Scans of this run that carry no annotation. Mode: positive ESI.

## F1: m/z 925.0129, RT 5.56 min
peak 142.936 5
peak 202.988 5
peak 576.636 6
peak 736.570 5
peak 770.751 6
peak 920.970 5
peak 921.875 5
peak 922.012 100
peak 922.390 5
peak 923.007 33

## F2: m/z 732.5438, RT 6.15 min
peak 117.088 45
peak 139.044 16
peak 140.070 16
peak 184.069 100
peak 185.081 15
peak 265.248 13
peak 352.845 14
peak 362.949 16
peak 505.076 14
peak 732.543 19

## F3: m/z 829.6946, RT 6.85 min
peak 86.092 11
peak 184.070 100
peak 185.071 10
peak 188.083 11
peak 263.267 10
peak 272.786 12
peak 334.723 10
peak 549.491 11
peak 810.620 10
peak 815.625 11

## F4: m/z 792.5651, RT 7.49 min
peak 184.071 100
peak 185.069 11
peak 348.292 8
peak 605.551 21
peak 605.640 8
peak 606.553 22
peak 607.552 8
peak 610.516 7
peak 611.828 7
peak 788.625 7

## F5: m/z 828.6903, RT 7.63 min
peak 144.065 7
peak 184.071 100
peak 252.262 12
peak 282.273 11
peak 630.620 7
peak 631.613 8
peak 632.625 8
peak 648.630 18
peak 666.298 7
peak 688.640 8

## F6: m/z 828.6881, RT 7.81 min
peak 184.074 100
peak 185.077 16
peak 187.087 6
peak 264.268 13
peak 551.506 10
peak 618.612 7
peak 649.620 8
peak 687.622 10
peak 689.651 6
peak 800.684 8

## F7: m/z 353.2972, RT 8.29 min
peak 99.060 11
peak 125.000 13
peak 125.086 15
peak 133.067 13
peak 150.099 11
peak 152.009 12
peak 184.072 100
peak 185.072 28
peak 264.268 20
peak 265.269 17

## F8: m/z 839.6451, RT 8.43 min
peak 120.963 11
peak 168.974 9
peak 184.071 100
peak 498.379 9
peak 577.520 19
peak 578.522 19
peak 579.532 12
peak 777.598 10
peak 781.515 10
peak 782.567 14

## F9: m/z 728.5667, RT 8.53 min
peak 184.072 100
peak 185.076 6
peak 339.291 18
peak 362.276 7
peak 392.290 6
peak 542.492 10
peak 589.557 8
peak 591.527 6
peak 666.483 12
peak 668.500 16

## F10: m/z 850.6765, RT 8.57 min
peak 184.071 100
peak 204.086 37
peak 495.198 20
peak 504.338 20
peak 575.505 26
peak 662.615 34
peak 663.642 19
peak 760.584 19
peak 783.573 19
peak 850.670 23

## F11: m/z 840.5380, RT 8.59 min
peak 146.976 15
peak 184.072 100
peak 185.072 15
peak 381.382 11
peak 577.515 20
peak 724.507 12
peak 756.541 12
peak 780.567 13
peak 782.560 35
peak 783.567 12

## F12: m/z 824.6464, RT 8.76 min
peak 165.116 14
peak 184.072 100
peak 185.075 13
peak 367.192 14
peak 648.625 20
peak 705.665 14
peak 735.568 14
peak 757.566 14
peak 762.599 14
peak 810.671 25

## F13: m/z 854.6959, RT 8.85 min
peak 184.072 100
peak 204.085 13
peak 283.018 24
peak 305.979 17
peak 577.514 23
peak 578.515 12
peak 794.609 11
peak 795.606 10
peak 797.503 10
peak 851.698 13

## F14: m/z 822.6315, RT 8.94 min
peak 184.072 100
peak 185.076 30
peak 577.520 9
peak 634.585 8
peak 641.509 14
peak 697.459 8
peak 756.565 8
peak 763.511 10
peak 765.505 12
peak 820.679 11

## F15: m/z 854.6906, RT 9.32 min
peak 184.071 100
peak 284.002 18
peak 305.990 20
peak 578.527 21
peak 600.506 20
peak 689.630 16
peak 792.586 16
peak 794.620 16
peak 851.646 24
peak 854.696 23

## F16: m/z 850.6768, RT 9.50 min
peak 135.046 9
peak 184.071 100
peak 185.083 9
peak 186.074 10
peak 205.147 9
peak 575.513 8
peak 661.616 19
peak 663.618 8
peak 792.593 8
peak 850.673 13

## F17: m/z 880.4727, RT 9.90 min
peak 184.070 100
peak 283.018 21
peak 284.998 21
peak 305.977 59
peak 306.979 19
peak 551.498 16
peak 725.536 19
peak 810.601 33
peak 876.662 20
peak 880.482 43

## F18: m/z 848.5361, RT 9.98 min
peak 184.072 100
peak 185.081 15
peak 265.986 12
peak 661.606 17
peak 662.627 12
peak 778.526 19
peak 780.550 46
peak 781.554 13
peak 782.565 45
peak 792.705 12

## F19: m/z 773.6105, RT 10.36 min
peak 86.092 13
peak 183.790 6
peak 184.072 100
peak 184.101 9
peak 198.082 5
peak 467.362 6
peak 629.549 11
peak 731.491 6
peak 732.519 7
peak 773.618 8

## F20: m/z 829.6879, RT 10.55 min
peak 146.983 27
peak 184.071 100
peak 264.272 43
peak 265.264 23
peak 541.183 19
peak 619.632 20
peak 631.618 26
peak 645.491 19
peak 769.495 27
peak 810.683 32

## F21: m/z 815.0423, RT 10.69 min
peak 177.120 19
peak 184.072 100
peak 203.127 28
peak 218.912 20
peak 229.142 30
peak 261.167 24
peak 628.538 18
peak 812.523 51
peak 812.609 61
peak 813.532 29

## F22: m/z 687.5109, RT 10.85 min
peak 124.088 15
peak 129.104 17
peak 239.239 19
peak 401.305 15
peak 549.487 44
peak 550.490 16
peak 616.500 19
peak 619.521 100
peak 619.568 17
peak 670.578 17

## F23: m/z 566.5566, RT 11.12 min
peak 236.234 10
peak 264.267 100
peak 265.271 11
peak 281.293 12
peak 282.279 31
peak 283.285 9
peak 284.301 10
peak 309.325 9
peak 310.309 25
peak 327.334 13

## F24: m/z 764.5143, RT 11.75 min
peak 120.962 11
peak 164.007 23
peak 184.071 100
peak 185.079 12
peak 186.076 14
peak 625.521 17
peak 627.533 11
peak 707.498 11
peak 761.494 13
peak 762.500 12

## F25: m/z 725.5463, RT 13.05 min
peak 146.981 35
peak 542.486 47
peak 605.551 18
peak 627.518 18
peak 627.552 26
peak 667.496 22
peak 681.460 19
peak 685.434 100
peak 686.439 55
peak 725.549 33

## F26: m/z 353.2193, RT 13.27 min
peak 124.083 27
peak 136.074 23
peak 148.085 100
peak 172.091 18
peak 219.103 18
peak 230.139 79
peak 231.122 30
peak 254.134 20
peak 255.097 18
peak 324.321 25

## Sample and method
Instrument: maXis
Sample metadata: run type: blank
Study: 3D WinCF Tubes
